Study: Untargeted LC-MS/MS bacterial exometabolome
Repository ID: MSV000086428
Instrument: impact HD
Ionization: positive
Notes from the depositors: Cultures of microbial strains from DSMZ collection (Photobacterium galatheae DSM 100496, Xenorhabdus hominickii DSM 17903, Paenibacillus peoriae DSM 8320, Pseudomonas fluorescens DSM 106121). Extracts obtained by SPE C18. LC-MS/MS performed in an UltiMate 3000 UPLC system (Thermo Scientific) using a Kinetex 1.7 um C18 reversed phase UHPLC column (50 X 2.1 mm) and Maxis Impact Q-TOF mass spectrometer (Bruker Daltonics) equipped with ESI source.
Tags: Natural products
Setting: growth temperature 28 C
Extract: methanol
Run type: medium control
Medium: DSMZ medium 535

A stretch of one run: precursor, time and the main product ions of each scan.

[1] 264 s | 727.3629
```text
120.040  3835
183.120  3940
205.092  4980
211.118  3794
212.115  2002
226.094  3887
235.095  2130
269.087  3484
278.131  3523
296.145  3110
323.157  5020
326.193  2046
363.167  2308
374.150  7446
380.160  2383
395.220  2766
397.156  3367
402.149  3652
430.221  3118
526.267  1971
527.280  10000
528.279  3164
```

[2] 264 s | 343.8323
```text
70.014  4026
84.033  1327
86.049  1808
110.028  10000
112.046  1364
120.042  1327
129.065  989
147.078  1133
163.042  1686
169.077  1149
178.108  1729
183.124  870
197.076  1947
214.106  3616
217.107  1351
223.131  7705
229.132  4766
230.134  898
244.145  2150
251.129  5879
252.135  950
335.140  1129
```

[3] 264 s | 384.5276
```text
70.013  3877
83.999  1262
101.026  1340
110.029  10000
111.032  972
116.029  1418
155.059  2576
156.043  989
183.121  1039
207.098  1626
215.114  1201
217.088  2257
227.083  972
235.094  1687
237.106  1357
249.077  1682
259.115  2783
266.107  4805
296.144  1190
302.153  2123
315.142  2028
363.164  1917
```

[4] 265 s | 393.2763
```text
209.102  409
292.185  887
293.170  597
302.171  1011
376.249  10000
377.253  2069
```

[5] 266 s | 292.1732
```text
103.011  519
120.041  10000
121.045  1031
166.055  1509
```

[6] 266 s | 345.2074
```text
70.013  3767
84.031  1328
104.949  859
110.029  10000
120.041  1819
129.063  1132
130.049  830
147.079  1199
163.040  1070
169.076  845
178.106  2295
183.118  1224
200.137  1866
214.104  2549
217.106  1033
223.131  6846
227.115  1000
229.131  4094
230.132  815
244.143  1177
251.129  5635
252.135  1368
```

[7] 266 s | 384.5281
```text
70.013  3113
86.048  1160
101.025  1990
110.028  10000
129.065  762
132.006  1000
155.059  1093
183.119  1383
207.098  1053
215.111  1534
217.093  2185
227.078  937
231.100  815
235.095  1486
249.076  1083
252.124  884
259.115  2883
266.105  6445
296.149  825
315.139  1539
363.163  2520
363.672  777
```

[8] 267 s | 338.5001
```text
70.013  3091
84.033  1455
110.029  10000
111.032  726
120.041  1619
129.064  2925
130.048  2209
139.086  713
147.078  3613
155.058  909
184.080  1399
217.107  1970
226.105  1290
226.131  1471
240.106  1116
244.144  8354
245.108  997
245.145  1208
248.129  866
266.141  1841
274.136  845
313.171  1039
```

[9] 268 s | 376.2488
```text
70.013  317
84.033  206
110.028  616
125.032  215
126.015  277
129.064  338
167.049  232
208.118  621
209.102  1445
210.102  341
218.103  746
231.098  262
244.144  414
275.157  894
276.157  179
292.185  3604
293.169  1812
294.170  174
302.170  3164
303.176  695
358.236  428
376.248  10000
```

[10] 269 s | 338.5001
```text
70.013  2683
84.033  1469
110.029  10000
120.040  1483
129.064  2632
130.048  1801
147.078  2993
155.058  1099
184.080  874
217.109  1361
226.105  693
226.130  1174
231.104  569
240.106  862
244.143  6519
245.108  554
245.147  908
248.130  742
249.113  593
266.141  1537
274.134  609
313.173  695
```

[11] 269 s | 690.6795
```text
70.014  1105
120.040  2603
212.114  1141
226.094  1804
229.131  1698
269.088  1855
278.133  1057
296.144  933
323.156  2046
331.148  4282
377.208  853
380.162  1589
395.219  1282
397.156  1127
428.206  10000
428.689  923
429.209  2397
485.236  1494
673.343  1476
674.348  865
682.355  1364
682.858  976
```

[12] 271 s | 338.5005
```text
70.013  2693
84.033  2312
110.029  10000
111.031  724
120.040  1512
129.064  2925
130.047  1680
147.078  3533
155.059  796
168.081  589
217.109  1917
226.106  750
226.131  838
231.101  676
240.106  866
244.144  7119
245.107  717
245.148  682
248.130  900
249.113  755
266.142  1493
313.176  675
```

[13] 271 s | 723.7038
```text
104.009  1166
120.041  2676
205.092  5742
212.115  2274
226.095  2014
269.089  2219
278.131  1437
323.157  4807
380.161  2341
395.218  1873
397.157  1450
410.197  1764
430.222  2803
485.236  2356
485.737  1721
526.264  1912
527.279  10000
528.284  2393
533.762  1193
673.346  2896
682.354  2671
682.856  1993
```

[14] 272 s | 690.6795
```text
120.040  2052
195.086  1108
212.114  1306
226.094  1471
229.132  1736
269.086  1436
278.131  1409
296.146  1016
323.156  1951
331.147  3433
363.168  959
395.220  1151
397.154  1066
428.207  10000
429.208  2717
485.238  909
623.808  947
624.314  966
632.824  1149
673.344  1447
682.352  1460
682.852  1117
```

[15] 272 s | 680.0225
```text
120.040  5366
205.092  3877
212.116  2256
226.093  3191
251.129  2174
266.104  3840
323.156  5874
363.166  3789
365.124  1946
410.195  2114
419.711  3010
430.222  2588
468.242  2556
527.278  10000
528.284  3645
567.294  2759
607.828  1826
608.323  1991
616.830  4023
617.330  2169
628.296  2524
673.333  2174
```

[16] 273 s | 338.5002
```text
70.013  2412
84.033  2798
104.009  558
110.029  10000
111.031  504
120.041  1450
129.064  2537
130.049  1852
147.078  3044
155.059  575
182.081  579
184.079  624
217.108  2064
226.104  861
226.131  1204
240.107  787
244.144  7080
245.147  1089
248.129  934
266.142  1459
274.134  655
313.171  1144
```

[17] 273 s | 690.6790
```text
120.040  2468
195.082  984
226.094  1709
229.133  1986
269.088  1921
278.132  1311
296.145  1322
323.159  2263
331.147  3782
380.163  1508
395.221  1306
397.157  1539
428.206  10000
429.209  2517
485.237  1562
533.764  1279
623.810  991
632.823  1016
673.345  1837
674.352  1093
682.356  1628
682.851  1142
```

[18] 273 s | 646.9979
```text
110.030  1552
120.040  4192
212.114  2218
226.095  2581
266.106  2773
296.144  1903
323.157  4104
331.147  5586
337.090  1644
363.167  2803
395.220  1562
405.717  1733
419.711  4553
420.214  1956
428.206  10000
429.207  2573
468.241  1708
567.291  1655
567.796  1641
616.834  2778
617.332  1981
628.298  2314
```

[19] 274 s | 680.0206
```text
120.041  4470
205.093  4702
212.114  2678
226.093  3257
229.130  2085
266.104  4299
295.161  2220
296.143  2029
323.156  5957
395.220  2800
419.711  3342
420.215  3242
430.223  1974
526.270  2512
527.276  10000
528.283  2563
558.292  2130
567.294  2275
607.823  2437
616.829  2332
617.827  2080
628.294  2412
```

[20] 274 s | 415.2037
```text
70.013  894
107.044  608
110.029  2201
116.030  586
119.046  10000
120.049  1047
129.066  571
133.031  489
135.043  1602
183.120  734
223.131  797
251.129  511
```

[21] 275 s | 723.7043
```text
118.046  1302
120.041  3223
205.091  5483
212.114  2219
226.094  1731
269.088  2324
278.130  1829
295.159  1628
323.156  5405
380.163  1720
395.220  1487
397.157  1517
410.198  2246
430.223  3472
485.236  2314
485.739  1279
527.279  10000
528.283  3596
673.346  2510
674.348  2129
682.353  1991
682.859  2122
```

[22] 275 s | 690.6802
```text
104.009  1021
120.040  2598
212.115  1157
226.094  1315
229.133  1963
234.085  976
269.087  1904
296.143  1006
323.158  2373
331.147  4902
380.161  1533
395.217  1190
397.155  1415
428.205  10000
429.208  2571
485.234  1335
485.737  1183
526.264  989
623.814  1207
673.346  1837
682.356  1283
682.857  1588
```

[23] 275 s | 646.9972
```text
104.009  1161
120.041  2440
195.084  1669
212.116  1346
216.074  1252
226.094  3052
266.104  3027
278.129  1405
296.141  1445
315.135  1589
323.159  2827
331.147  3440
337.092  1185
363.169  1455
419.712  2830
428.207  10000
429.204  1968
468.242  1420
526.264  1182
616.834  1713
617.332  1757
628.297  1249
```

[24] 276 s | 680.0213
```text
70.013  1899
118.046  2286
120.041  3569
205.091  5771
226.096  1831
229.131  1953
266.104  2854
278.131  1763
295.157  1777
296.142  2507
323.158  5176
363.166  3010
365.124  1732
410.196  3049
419.710  3450
430.222  2197
527.278  10000
528.279  2507
567.297  1997
616.833  3049
617.331  2090
673.343  1968
```

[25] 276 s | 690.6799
```text
120.041  2223
195.084  1436
212.116  1146
226.095  1526
229.132  1470
234.086  828
251.129  935
269.088  1519
278.131  1101
296.144  722
323.155  2534
331.147  3752
380.161  1097
395.220  1002
397.152  1210
428.206  10000
429.209  1879
485.234  1458
485.734  808
624.318  763
673.342  1760
682.353  1333
```

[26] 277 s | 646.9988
```text
120.041  3164
195.086  1530
212.115  1311
226.095  2272
266.105  2167
278.130  2069
296.146  1360
323.158  3533
331.150  4143
337.094  1771
363.165  2065
419.712  2712
428.206  10000
429.212  1748
468.236  1726
526.268  1229
558.287  1307
558.789  1251
607.826  1477
616.829  2301
617.328  1614
628.296  1627
```

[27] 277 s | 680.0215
```text
120.041  2964
205.091  4583
223.132  2712
226.098  2759
229.132  2571
251.131  2976
266.105  3284
296.142  2157
323.157  5112
363.166  2549
365.126  1964
395.221  2069
405.715  2285
419.712  4285
420.213  2128
430.219  3833
527.278  10000
528.279  3215
608.332  2180
616.833  3774
617.337  3699
673.339  1887
```

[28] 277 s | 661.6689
```text
120.041  2349
147.041  1302
244.108  6538
245.107  2133
269.085  1624
278.130  1348
296.142  634
341.167  10000
342.173  2046
360.185  698
363.166  1008
380.160  1649
395.219  864
397.153  1703
398.160  608
428.213  585
485.234  936
489.233  630
526.262  762
533.770  581
573.310  615
632.822  619
```

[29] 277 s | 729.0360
```text
120.041  2869
183.120  1427
205.090  4153
211.119  2656
212.113  2042
226.096  2192
296.142  1469
323.157  2418
337.091  1653
395.217  1782
410.192  2234
428.209  1503
430.220  1461
479.237  1229
493.240  2179
493.734  1284
526.259  1237
527.279  10000
528.278  2766
673.340  1311
681.345  1461
690.347  2295
```

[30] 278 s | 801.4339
```text
70.014  858
86.049  598
110.030  1649
120.040  1155
129.063  1013
183.120  1697
211.120  942
212.121  565
223.132  636
229.132  10000
230.134  876
335.140  2812
336.139  603
341.170  684
363.132  2705
363.168  717
364.134  731
428.206  617
437.183  651
439.285  811
460.192  1570
527.281  1056
```

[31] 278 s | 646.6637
```text
120.042  4204
195.086  2034
212.112  1680
226.094  2069
266.103  2448
278.131  2227
296.144  1459
314.120  2198
323.158  2170
331.147  3940
337.090  1953
363.167  2935
395.219  1581
419.710  2009
428.206  10000
429.207  3013
526.268  1599
558.789  1438
567.299  1470
616.826  1689
617.331  1595
628.296  1438
```

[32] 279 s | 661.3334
```text
104.009  834
120.039  901
147.041  1663
195.088  670
244.108  6401
245.106  602
269.087  1046
278.132  956
296.143  612
341.170  10000
342.174  1567
363.163  582
367.223  875
377.214  626
380.158  1379
397.155  1164
485.238  942
521.455  777
526.268  929
533.764  784
623.820  895
633.316  734
```

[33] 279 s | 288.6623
```text
70.014  2035
86.049  1320
110.028  10000
112.040  416
116.029  3230
117.034  591
155.060  480
174.986  514
178.104  3184
206.102  797
211.120  475
223.133  6743
224.134  634
251.129  4426
```

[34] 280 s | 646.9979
```text
70.014  1721
110.027  1576
120.041  2954
212.113  1310
226.094  2476
266.104  1893
323.156  2128
331.147  3413
337.090  2462
363.166  2169
395.219  1248
419.712  2715
428.207  10000
429.209  2698
526.273  1248
558.289  1476
558.796  1334
567.293  2062
607.828  1179
616.833  1527
617.333  1472
628.300  1635
```

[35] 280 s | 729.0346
```text
120.041  3047
205.090  2065
212.114  2292
244.112  1167
285.087  1119
296.141  1201
323.156  2766
337.090  1187
380.158  1140
388.163  1771
410.195  1222
428.203  1187
430.218  1949
493.236  1414
527.279  10000
528.281  2395
542.264  1572
673.353  1140
681.842  1277
690.355  1379
690.848  1215
691.344  1187
```

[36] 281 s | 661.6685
```text
70.015  1038
110.029  742
120.042  2161
147.043  1008
195.081  720
227.082  828
229.132  909
244.107  6343
245.102  1334
269.089  1248
278.129  1111
296.144  879
341.168  10000
342.172  2075
380.162  690
395.220  1038
397.158  1068
485.239  1213
521.452  1398
526.268  1115
623.809  793
631.275  751
```

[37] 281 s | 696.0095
```text
120.040  3770
195.085  1298
217.094  1011
226.094  2428
229.129  1464
245.093  1289
278.129  973
296.146  1094
323.156  1666
331.150  2910
337.097  1131
363.161  1003
377.213  1335
388.159  1757
395.214  1486
411.172  1025
428.205  10000
429.202  1720
493.732  1260
573.306  988
681.360  1124
690.857  1094
```

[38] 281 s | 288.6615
```text
70.013  1098
86.048  880
110.029  10000
111.032  797
116.030  1768
117.033  412
138.031  614
155.057  559
178.105  2754
183.119  737
206.102  674
214.101  531
223.132  5020
251.128  2009
```

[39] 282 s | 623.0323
```text
289.924  663
331.938  1022
351.947  537
353.944  464
393.962  1643
413.969  940
415.962  1245
455.981  1339
457.973  500
475.987  1873
477.983  2933
478.987  434
540.003  8164
541.004  1088
558.014  2793
559.018  457
623.033  10000
```

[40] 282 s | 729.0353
```text
104.013  1515
120.041  2067
195.087  1653
205.094  3679
212.113  2910
226.092  1969
285.082  1564
296.144  1969
323.158  5972
324.161  1539
388.161  2083
395.216  2107
410.194  1953
430.226  2795
479.231  1483
485.235  2455
493.237  1613
493.727  1539
527.278  10000
528.281  2163
542.263  1588
690.850  2245
```

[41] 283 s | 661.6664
```text
104.008  713
120.041  1501
217.107  623
235.097  740
244.108  7959
245.107  1654
269.083  1614
278.135  1004
296.147  981
341.169  10000
342.171  1372
343.168  596
363.169  717
377.206  623
395.220  775
397.152  654
485.230  1143
485.730  829
488.242  775
521.452  1376
632.815  981
659.341  619
```

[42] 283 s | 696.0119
```text
120.040  2289
195.083  1641
212.114  1420
226.092  1487
229.133  1531
244.108  1317
245.094  1155
266.104  1398
323.156  3083
331.148  2825
363.170  1141
377.205  1038
380.659  1060
395.216  1479
428.208  10000
429.207  2546
493.741  1141
527.267  1052
542.258  1545
631.818  1310
673.344  1170
690.346  2325
```

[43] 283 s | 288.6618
```text
70.015  1176
86.049  1044
92.997  514
107.019  620
110.029  10000
111.033  743
116.030  3843
117.037  446
171.070  714
178.105  2301
179.106  488
183.120  768
206.099  913
223.131  6655
224.135  1159
251.128  3215
```

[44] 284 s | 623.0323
```text
289.929  683
291.920  364
331.941  741
351.947  649
353.941  523
393.962  1376
395.955  399
413.965  1037
415.964  805
455.980  1412
457.980  355
475.989  1851
477.982  3108
540.002  7826
541.006  899
558.015  2818
623.032  10000
```

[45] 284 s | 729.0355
```text
70.013  1328
120.039  3638
183.118  1210
205.091  3201
212.115  2815
226.091  1774
278.130  1487
323.159  3706
337.089  1151
344.167  1328
374.155  1143
388.155  1277
395.226  2185
410.192  1555
428.203  2092
430.226  2211
431.224  1294
527.277  10000
528.283  3083
542.260  1244
674.351  1865
690.362  1664
```

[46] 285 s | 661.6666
```text
120.042  1682
147.045  789
195.089  646
229.130  786
244.107  4519
245.095  1727
269.086  876
278.133  1147
296.145  1135
341.169  10000
342.167  1024
344.169  658
363.164  909
380.160  748
395.219  917
397.158  991
471.235  674
485.233  654
521.453  1044
526.263  666
533.769  802
632.823  679
```

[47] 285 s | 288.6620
```text
70.014  1366
86.050  504
110.029  10000
112.046  694
114.998  723
116.029  2493
138.029  798
171.071  801
178.104  3333
183.120  490
206.102  987
223.130  4822
224.134  651
251.129  2625
```

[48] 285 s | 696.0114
```text
110.030  1030
120.040  2883
212.113  1300
226.097  1196
229.129  1383
295.157  837
296.142  1328
313.135  1127
314.119  1190
323.156  2532
331.148  3818
332.147  1038
341.170  1334
377.217  1583
380.156  1093
428.207  10000
429.207  1874
493.235  1086
526.270  1619
631.810  1107
673.348  1224
690.862  1370
```

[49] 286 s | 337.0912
```text
70.014  2034
84.033  1398
102.010  553
110.029  10000
111.031  844
120.041  1622
123.016  632
129.064  2629
130.049  1431
139.087  753
147.078  1190
155.058  915
168.081  737
184.082  674
217.111  1069
226.131  564
231.102  842
244.144  4219
248.129  794
266.143  839
313.175  826
337.091  933
```

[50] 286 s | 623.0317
```text
289.926  536
331.941  716
351.945  552
373.952  398
393.962  1525
413.967  1073
415.962  1001
455.980  1622
457.975  524
475.988  1672
477.984  2933
478.983  447
540.003  8069
541.006  827
558.013  2970
623.032  10000
```

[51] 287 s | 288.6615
```text
70.013  1187
83.012  435
86.051  626
110.029  10000
116.029  2915
138.029  573
178.103  3245
179.102  519
183.121  414
206.102  898
211.120  406
223.131  5273
224.133  841
251.130  3579
252.131  477
```

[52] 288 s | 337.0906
```text
70.013  2050
83.012  439
83.998  585
84.032  1572
110.029  10000
111.031  769
120.040  1340
129.064  1787
130.048  1125
139.088  527
147.076  2372
175.074  416
184.080  540
217.107  808
223.131  447
226.102  460
226.132  613
231.102  444
244.145  3000
248.128  732
266.140  1135
337.090  1315
```

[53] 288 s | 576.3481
```text
70.014  753
110.029  3005
116.030  1790
138.030  1208
178.105  1525
183.120  7036
184.126  744
211.119  8892
212.123  923
217.096  1619
223.130  9902
224.134  1802
229.130  2517
230.135  699
251.128  10000
252.133  1387
266.104  704
314.158  1484
326.195  4863
439.278  805
461.285  1554
576.348  1931
```

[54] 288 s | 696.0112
```text
110.028  1390
120.040  3413
195.087  1066
212.112  1351
217.059  1082
226.097  1066
229.131  1232
235.096  1185
323.153  1130
331.145  3381
337.092  1650
379.155  2117
380.156  1722
395.218  2101
413.154  1785
428.208  10000
429.213  3484
493.229  1951
631.806  1090
632.304  1461
673.339  1896
690.849  1058
```

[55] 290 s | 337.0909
```text
70.015  1454
84.032  1885
110.029  10000
111.033  637
120.041  806
129.064  2314
130.046  1164
139.088  699
147.078  1946
155.059  645
167.082  809
184.082  481
203.090  861
217.109  568
226.106  716
226.130  604
240.111  626
244.143  2891
249.112  527
266.142  576
313.174  484
337.091  1350
```

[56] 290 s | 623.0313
```text
289.927  536
291.921  380
331.941  719
351.944  697
393.961  1500
413.967  1008
415.964  980
455.981  1397
457.973  420
475.986  1955
477.983  2853
540.002  8296
541.005  993
558.016  2753
623.032  10000
```

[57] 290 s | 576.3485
```text
70.012  1252
110.029  3240
116.030  1578
178.102  1375
183.120  6641
184.124  687
187.077  724
211.118  7383
212.121  1181
217.094  876
223.131  10000
224.134  1664
229.131  1360
235.098  565
251.130  6997
252.132  1467
314.158  925
326.193  4458
327.193  895
433.280  613
461.282  1571
576.349  1873
```

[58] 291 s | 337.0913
```text
70.015  2117
83.995  915
84.032  2328
92.999  574
102.009  846
104.008  755
110.029  10000
120.043  1848
129.065  3025
130.047  1351
139.085  737
147.078  2810
155.059  908
217.107  1133
226.132  719
231.102  745
240.112  977
244.144  4241
245.151  585
248.129  639
296.145  614
337.090  1968
```

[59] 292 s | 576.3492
```text
70.013  784
110.029  4233
116.030  1486
138.031  1037
178.105  988
183.120  5742
211.119  7881
217.095  1193
223.131  10000
224.132  1472
229.133  1021
235.096  956
251.129  7188
252.132  1466
314.154  760
326.194  2776
330.185  738
363.166  1144
433.288  683
461.282  1337
462.285  845
576.350  1671
```

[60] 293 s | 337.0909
```text
70.013  2913
84.034  2030
92.999  705
102.013  749
110.029  10000
120.041  2935
129.064  3042
130.047  1449
147.077  1782
148.083  776
155.062  793
167.089  714
184.081  678
205.071  696
217.107  1175
226.106  1019
244.144  2673
245.146  674
249.113  692
266.143  1326
292.969  789
337.091  1733
```

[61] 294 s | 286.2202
```text
70.014  1340
85.053  414
86.049  2196
95.016  581
110.029  10000
116.032  1550
132.065  1906
155.050  495
178.103  3096
181.076  570
223.131  2842
233.112  436
243.113  447
251.129  1222
```

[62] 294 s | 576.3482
```text
70.013  1040
110.029  3452
116.029  1228
138.030  704
178.104  2025
183.119  5938
184.126  690
211.118  5547
217.094  867
223.131  10000
224.135  1199
229.132  1885
235.096  797
251.129  8564
252.132  1527
266.105  731
314.156  1501
326.194  3306
327.197  690
363.165  904
461.283  1243
576.349  2585
```

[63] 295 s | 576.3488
```text
70.014  804
86.051  929
110.029  5986
116.030  1884
138.030  755
178.102  2280
183.119  8174
184.121  748
211.118  7856
212.122  1136
223.131  10000
224.136  1042
229.133  1514
251.129  8760
252.131  1313
314.158  1804
326.194  3716
327.195  714
439.287  800
461.280  2491
462.286  679
576.348  2683
```
